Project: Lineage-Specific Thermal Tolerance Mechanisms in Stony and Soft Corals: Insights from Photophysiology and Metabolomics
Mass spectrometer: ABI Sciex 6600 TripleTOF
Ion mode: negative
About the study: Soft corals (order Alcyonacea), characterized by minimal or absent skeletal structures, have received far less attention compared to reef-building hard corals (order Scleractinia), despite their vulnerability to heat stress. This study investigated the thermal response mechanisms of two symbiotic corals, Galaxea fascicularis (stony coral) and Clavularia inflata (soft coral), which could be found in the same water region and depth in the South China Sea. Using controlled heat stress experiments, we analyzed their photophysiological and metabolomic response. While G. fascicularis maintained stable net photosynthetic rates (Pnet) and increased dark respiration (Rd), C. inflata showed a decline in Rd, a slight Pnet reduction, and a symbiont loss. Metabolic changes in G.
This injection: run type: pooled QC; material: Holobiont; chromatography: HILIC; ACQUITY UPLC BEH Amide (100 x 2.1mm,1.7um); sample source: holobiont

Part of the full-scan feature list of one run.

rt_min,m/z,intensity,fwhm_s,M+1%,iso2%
0.11,85.004,6.1e7,9,-,-
0.23,116.929,2.5e7,3,-,-
0.25,85.004,6.3e7,3,-,-
0.28,85.004,6.2e7,5,-,-
0.28,149.995,4.8e7,5,-,-
0.28,126.971,2.6e7,5,-,-
0.29,116.929,2.6e7,5,-,-
0.33,440.058,1.2e9,3,41,-
0.33,441.057,1.1e9,3,39,-
0.33,332.347,7.6e8,3,37,-
0.33,331.681,7.0e8,3,39,-
0.33,439.060,6.0e8,3,39,-
0.33,114.926,5.2e8,3,-,-
0.33,442.055,4.7e8,3,38,-
0.33,333.012,4.5e8,3,42,-
0.33,331.016,2.7e8,3,47,-
0.33,765.191,2.0e8,3,35,63
0.33,116.923,1.7e8,3,-,-
0.33,459.046,1.5e8,3,36,-
0.33,413.893,1.3e8,3,28,-
0.33,763.194,1.2e8,3,40,-
0.33,458.048,1.2e8,3,41,-
0.33,414.891,1.2e8,3,-,-
0.33,412.895,8.4e7,3,27,-
0.33,460.044,8.0e7,3,34,-
0.33,480.037,7.5e7,3,41,-
0.33,415.890,6.3e7,3,-,-
0.33,481.036,5.6e7,3,39,-
0.33,457.048,5.0e7,3,42,-
0.33,769.188,4.3e7,4,-,-
0.33,456.071,4.0e7,3,35,-
0.33,510.015,4.0e7,3,54,-
0.33,461.042,3.7e7,3,37,-
0.33,416.888,3.2e7,3,-,-
0.33,509.017,3.2e7,3,48,-
0.33,479.039,3.1e7,3,48,-
0.33,801.170,3.0e7,3,37,89
0.33,482.034,3.0e7,3,68,-
0.33,415.393,2.8e7,3,-,-
0.33,457.070,2.7e7,3,55,-
0.33,411.897,2.7e7,3,-,-
0.33,455.073,2.4e7,3,44,-
0.33,845.148,2.3e7,3,-,-
0.33,511.013,2.3e7,3,49,-
0.33,424.087,1.9e7,4,55,-
0.33,518.002,1.9e7,3,48,-
0.33,391.080,1.9e7,3,-,-
0.33,713.529,1.8e7,3,40,-
0.33,458.069,1.7e7,3,30,-
0.33,508.018,1.7e7,3,-,-
0.33,712.530,1.7e7,3,-,-
0.33,847.145,1.7e7,3,-,-
0.33,517.003,1.6e7,4,-,-
0.33,416.391,1.6e7,3,-,-
0.33,710.531,1.4e7,3,-,-
0.33,390.082,1.4e7,3,-,-
0.33,799.168,1.4e7,3,-,-
0.34,354.316,2.1e8,3,37,-
0.34,354.981,1.5e8,3,42,-
0.34,353.650,1.3e8,3,37,-
0.34,355.647,9.3e7,3,38,-
0.34,422.069,7.4e7,3,48,-
0.34,282.070,6.3e7,3,30,-
0.34,332.980,5.9e7,3,49,-
0.34,421.072,5.1e7,3,52,-
0.34,319.689,4.8e7,3,59,-
0.34,333.646,4.7e7,3,31,-
0.34,491.999,4.6e7,3,34,-
0.34,283.068,4.3e7,3,20,-
0.34,356.313,4.2e7,3,-,-
0.34,352.984,4.0e7,3,45,-
0.34,423.070,3.9e7,3,53,-
0.34,342.996,3.8e7,3,-,-
0.34,320.354,3.4e7,3,69,-
0.34,342.331,3.3e7,3,57,-
0.34,443.005,3.2e7,3,-,-
0.34,492.997,3.1e7,3,42,-
0.34,343.661,3.1e7,3,55,-
0.34,491.001,2.9e7,3,42,-
0.34,247.101,2.4e7,3,-,-
0.34,309.041,2.4e7,3,61,-
0.34,727.217,2.3e7,3,-,-
0.34,319.024,2.2e7,3,-,-
0.34,309.706,2.1e7,3,-,-
0.34,334.311,2.1e7,3,-,-
0.34,493.996,2.0e7,3,37,-
0.34,332.063,1.8e7,2,-,-
0.34,332.648,1.7e7,4,-,-
0.35,476.982,1.7e8,3,19,63
0.35,731.244,1.1e8,4,38,67
0.35,474.985,1.0e8,3,19,-
0.35,729.249,5.7e7,3,45,-
0.35,510.943,5.5e7,3,-,-
0.35,693.249,5.3e7,3,33,-
0.35,512.940,4.4e7,3,-,-
0.35,480.976,4.3e7,2,-,-
0.35,735.238,3.3e7,3,45,-
0.35,508.946,2.7e7,3,-,-
0.35,254.109,2.3e7,3,-,-
0.35,514.937,2.0e7,3,-,-
